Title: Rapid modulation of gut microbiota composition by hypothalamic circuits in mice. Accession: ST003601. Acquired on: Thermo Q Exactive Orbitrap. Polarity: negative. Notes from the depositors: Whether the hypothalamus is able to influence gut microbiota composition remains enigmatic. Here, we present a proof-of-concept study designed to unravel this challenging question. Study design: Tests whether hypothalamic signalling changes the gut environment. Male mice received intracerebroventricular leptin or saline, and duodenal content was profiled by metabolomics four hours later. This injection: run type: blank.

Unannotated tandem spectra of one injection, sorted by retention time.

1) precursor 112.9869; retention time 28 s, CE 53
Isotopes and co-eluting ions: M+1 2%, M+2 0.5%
112.9871 4
68.9958 100

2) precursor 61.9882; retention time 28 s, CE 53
61.9884 100

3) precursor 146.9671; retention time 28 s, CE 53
61.9884 100

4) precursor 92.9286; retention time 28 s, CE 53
92.9290 31
65.9986 27
65.0145 100
64.0066 17
55.0179 12

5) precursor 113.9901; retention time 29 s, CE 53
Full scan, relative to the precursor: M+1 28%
103.3705 15
78.6192 14
69.9995 75
68.9957 100
68.8463 15
56.9411 14

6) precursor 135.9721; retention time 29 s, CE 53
135.9720 20
100.9270 22
91.9925 9
65.0146 9
61.9884 100
52.0519 6

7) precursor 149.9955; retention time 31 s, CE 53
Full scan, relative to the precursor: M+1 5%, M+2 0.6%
149.9956 100
135.8565 13
122.0017 15
106.0061 35
77.0071 13

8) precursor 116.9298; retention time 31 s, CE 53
116.9300 54
99.9269 100

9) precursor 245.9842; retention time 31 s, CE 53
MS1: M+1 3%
61.9883 100

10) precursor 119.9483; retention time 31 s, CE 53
61.9883 100

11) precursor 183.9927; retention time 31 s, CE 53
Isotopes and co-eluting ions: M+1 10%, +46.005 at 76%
113.9904 22
112.9870 10
91.9894 5
69.9992 49
68.9958 100

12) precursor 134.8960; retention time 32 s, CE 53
134.8960 100
99.9269 68
61.9888 2

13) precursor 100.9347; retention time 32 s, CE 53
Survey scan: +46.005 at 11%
100.9346 100
91.9919 13

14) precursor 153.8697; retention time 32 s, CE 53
153.8698 100
152.1349 42
148.1138 41
91.9912 57
79.0563 36
62.0405 41
61.9881 46

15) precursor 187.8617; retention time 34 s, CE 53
187.8616 7
159.8798 33
141.8697 48
65.0148 4
61.9883 100

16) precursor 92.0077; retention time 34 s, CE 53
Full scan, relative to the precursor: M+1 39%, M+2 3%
80.0353 79
75.9052 78
74.0818 85
72.1033 81
71.9919 100
66.9388 82
62.0312 76
58.9477 75
56.9225 84
53.9205 67
53.9097 71
52.9391 69
51.9192 67

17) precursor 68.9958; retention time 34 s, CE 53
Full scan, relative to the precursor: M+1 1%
54.2362 100

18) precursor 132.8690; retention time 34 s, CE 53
132.8691 99
115.9218 15
112.9871 16
68.9959 100
56.9522 3

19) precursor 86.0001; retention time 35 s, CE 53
86.0001 100
78.8997 4
70.6219 4
53.2139 4
52.8214 4

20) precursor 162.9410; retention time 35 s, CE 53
118.9940 6
116.9223 5
100.9271 6
61.9883 100

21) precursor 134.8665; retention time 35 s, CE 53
134.8668 100
115.0729 4
99.9269 83
57.0812 3

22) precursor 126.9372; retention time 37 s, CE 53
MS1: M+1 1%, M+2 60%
91.9903 11
82.9466 100
59.9654 7
59.0136 8

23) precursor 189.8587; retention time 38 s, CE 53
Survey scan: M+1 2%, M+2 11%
161.8774 19
145.8871 5
143.8667 47
98.9494 5
95.9600 5
61.9883 100

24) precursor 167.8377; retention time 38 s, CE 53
132.8693 100
91.9931 7
91.9880 7
59.0009 5
57.9614 4

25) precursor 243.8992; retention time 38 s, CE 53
243.8987 5
89.9264 3
61.9883 100

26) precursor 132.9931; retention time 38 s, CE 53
115.9221 15
112.9871 14
105.9491 5
68.9958 100
57.9397 5

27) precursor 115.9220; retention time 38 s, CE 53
115.9225 23
99.9270 100
75.6944 19
68.2254 15
53.2194 14

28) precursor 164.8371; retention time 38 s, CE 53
164.8380 56
132.8662 26
121.0308 33
91.9921 76
61.9884 100

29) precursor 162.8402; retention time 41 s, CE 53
162.8405 11
118.9938 4
116.9223 5
100.9268 3
61.9883 100

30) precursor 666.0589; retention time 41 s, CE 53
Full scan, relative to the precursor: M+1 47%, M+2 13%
666.0626 52
652.0524 13
629.6186 13
415.0962 13
268.0115 10
249.0562 13
184.0413 53
109.9353 24
99.9270 100
73.9431 12

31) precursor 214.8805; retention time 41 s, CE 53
186.8991 12
178.9037 46
122.8957 100
91.9907 17
78.0791 7
65.9255 7
61.9884 79
52.9557 7

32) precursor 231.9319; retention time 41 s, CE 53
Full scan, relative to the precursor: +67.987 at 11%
182.9456 3
172.1469 3
146.9679 4
110.8721 3
99.9268 20
91.9905 5
61.9883 100

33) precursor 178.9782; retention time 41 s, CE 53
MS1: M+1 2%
102.9301 6
91.9893 10
84.9913 100

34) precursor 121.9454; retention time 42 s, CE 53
91.9942 4
91.9894 5
74.0620 3
61.9883 100

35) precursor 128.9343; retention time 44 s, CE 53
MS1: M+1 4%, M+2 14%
99.9269 50
99.6353 11
94.4251 11
84.9436 100
73.8155 12
65.1042 13
62.9632 11
52.7839 10
52.1884 12

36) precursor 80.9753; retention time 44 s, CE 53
74.9656 100
51.6235 82

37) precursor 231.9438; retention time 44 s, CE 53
219.8994 3
159.8709 4
99.9269 23
91.9917 5
61.9884 100

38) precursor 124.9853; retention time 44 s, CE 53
110.5822 4
104.6320 3
83.0596 3
61.9884 100

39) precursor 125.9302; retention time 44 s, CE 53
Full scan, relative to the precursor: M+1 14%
125.9301 100
102.8725 21
91.9894 40
65.9986 41
61.9885 26

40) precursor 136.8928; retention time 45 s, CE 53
136.8928 100
99.9267 63
91.9898 19
80.9659 14
65.9987 26

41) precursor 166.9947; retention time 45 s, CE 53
132.8688 67
94.0406 12
91.9933 21
91.9883 16
68.9958 100

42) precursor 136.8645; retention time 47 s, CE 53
136.8641 100
99.9267 65
93.0354 12
82.9464 9
70.9671 9
65.9984 16
50.0130 7

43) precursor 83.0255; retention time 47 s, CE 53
83.0256 100
72.2610 6
70.4326 7
70.3661 9
67.3308 6
60.0431 6

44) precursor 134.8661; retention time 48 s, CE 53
134.8669 100
124.8905 4
99.9269 81
92.8757 4
91.9931 5
91.9885 8
60.0108 3

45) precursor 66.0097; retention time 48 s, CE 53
66.0098 100

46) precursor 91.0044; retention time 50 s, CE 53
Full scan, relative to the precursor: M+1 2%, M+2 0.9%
83.2266 100
66.8615 100
54.2019 87

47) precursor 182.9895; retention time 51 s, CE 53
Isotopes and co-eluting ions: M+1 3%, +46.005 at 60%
112.9871 28
68.9959 100

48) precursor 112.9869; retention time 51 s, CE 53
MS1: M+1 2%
112.9871 4
68.9958 100

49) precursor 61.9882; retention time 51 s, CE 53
61.9884 100

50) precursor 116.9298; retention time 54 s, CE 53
116.9300 47
99.9268 100

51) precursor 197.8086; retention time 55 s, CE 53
197.8090 36
162.8404 100
160.8433 23
91.9926 26

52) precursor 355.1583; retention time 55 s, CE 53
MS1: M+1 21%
355.1615 19
270.2227 4
217.1216 4
157.8560 3
116.9300 76
115.9223 15
99.9268 100
91.9897 13

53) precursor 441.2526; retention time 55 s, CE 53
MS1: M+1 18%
441.2535 30
268.7121 12
109.0768 10
96.9610 100
95.9535 23
91.9920 42
79.9577 73
73.1021 11
61.9885 14
55.0037 11

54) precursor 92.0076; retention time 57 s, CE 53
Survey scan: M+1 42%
88.4044 100
85.7997 94
63.8974 77
58.4500 75
51.6166 86

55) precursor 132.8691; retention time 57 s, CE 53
132.8692 100
115.9223 8
112.9870 14
99.9271 4
91.9913 12
68.9958 92

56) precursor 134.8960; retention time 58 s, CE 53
134.8961 100
99.9269 70
91.9885 4
61.0509 2

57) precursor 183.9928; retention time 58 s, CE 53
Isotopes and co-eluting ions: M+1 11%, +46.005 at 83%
113.9904 19
112.9875 10
69.9993 45
68.9959 100

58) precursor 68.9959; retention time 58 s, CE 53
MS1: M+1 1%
51.1782 100

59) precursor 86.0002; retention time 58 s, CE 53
86.0000 100
81.8244 5
56.2924 3

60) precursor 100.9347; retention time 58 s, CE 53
100.9349 100
83.9302 18
68.9236 14

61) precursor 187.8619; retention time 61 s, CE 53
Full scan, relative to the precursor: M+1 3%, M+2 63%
187.8619 7
159.8799 41
141.8694 71
61.9883 100

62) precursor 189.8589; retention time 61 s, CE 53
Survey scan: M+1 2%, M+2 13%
189.8596 7
161.8771 40
143.8665 62
61.9884 100

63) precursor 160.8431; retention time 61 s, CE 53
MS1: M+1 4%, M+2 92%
160.8434 100
158.1193 4
138.0093 3
91.9921 4
67.0798 3

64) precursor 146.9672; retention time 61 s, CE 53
61.9883 100

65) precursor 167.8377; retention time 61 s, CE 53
167.8378 7
132.8691 100
91.9909 4
66.0098 11

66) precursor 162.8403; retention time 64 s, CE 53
162.8402 8
118.9938 5
116.9223 6
91.9913 4
61.9883 100

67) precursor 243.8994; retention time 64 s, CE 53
243.8995 5
89.9264 3
61.9884 100

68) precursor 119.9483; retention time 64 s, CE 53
61.9883 100

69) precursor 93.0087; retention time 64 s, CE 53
80.0137 94
72.0775 100
71.9978 96

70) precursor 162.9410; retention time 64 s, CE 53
118.9940 3
116.9225 3
91.9921 3
61.9884 100

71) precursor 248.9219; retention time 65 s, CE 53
229.9505 8
116.9303 7
115.9225 11
99.9269 100
91.9912 15
61.9883 30

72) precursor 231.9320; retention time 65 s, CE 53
146.9674 5
115.9222 4
99.9269 13
61.9884 100

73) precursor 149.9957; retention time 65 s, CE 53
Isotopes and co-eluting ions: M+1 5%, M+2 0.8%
146.4082 69
105.3156 80
91.9918 100
78.3811 65
73.4082 64
58.3673 75

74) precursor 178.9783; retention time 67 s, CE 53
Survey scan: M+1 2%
99.9048 5
91.9932 7
88.3920 5
84.9912 100
75.3429 5
53.3852 4

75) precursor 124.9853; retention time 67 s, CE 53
61.9883 100

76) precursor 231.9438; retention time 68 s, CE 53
101.1198 3
99.9267 14
61.9883 100

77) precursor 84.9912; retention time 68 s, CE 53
84.9911 100
68.1224 9
56.5885 7

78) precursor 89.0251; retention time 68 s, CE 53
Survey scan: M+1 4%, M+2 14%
89.0252 100
63.9096 16

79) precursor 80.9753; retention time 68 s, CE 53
70.3343 100
68.7246 94
68.3404 84

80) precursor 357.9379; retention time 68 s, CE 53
291.8560 4
214.9146 5
91.9887 7
61.9883 100

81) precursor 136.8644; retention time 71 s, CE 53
136.8642 100
99.9273 32
91.9915 20
80.9656 14
79.9581 50
79.9540 10
65.9985 97

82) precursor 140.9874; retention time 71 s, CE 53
131.4893 58
100.5438 62
96.9609 71
83.6538 55
75.6821 52
68.9957 100
63.0089 60
61.7270 56
54.1823 56
51.7465 49

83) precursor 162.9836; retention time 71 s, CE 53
118.9939 3
116.9222 4
61.9883 100

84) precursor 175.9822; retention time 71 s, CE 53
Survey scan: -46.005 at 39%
166.7646 12
112.9874 15
68.9958 100
61.9884 61

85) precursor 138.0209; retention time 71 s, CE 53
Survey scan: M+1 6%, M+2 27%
138.0215 100
127.8354 21
108.0230 60
107.9226 22
91.9913 26
68.9886 15
61.0198 18
52.0291 17

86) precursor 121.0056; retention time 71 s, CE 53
108.0231 35
107.9562 27
93.0357 44
79.9577 71
65.9987 100
65.9956 26

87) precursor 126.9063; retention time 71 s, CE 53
126.9065 100
122.8946 5
82.9465 56
63.9924 6
61.9882 7

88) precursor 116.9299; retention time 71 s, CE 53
103.5889 11
100.9270 100
90.1408 10
88.8635 11
66.0099 39
62.1302 10

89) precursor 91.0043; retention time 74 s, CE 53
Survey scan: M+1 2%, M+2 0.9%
85.9887 100
84.7119 87
78.4807 99
77.6778 98
77.1984 86
71.0953 86
63.4212 93
59.9385 83

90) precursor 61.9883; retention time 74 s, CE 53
61.9884 100

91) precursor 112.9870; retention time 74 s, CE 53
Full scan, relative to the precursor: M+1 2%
112.9872 4
68.9958 100
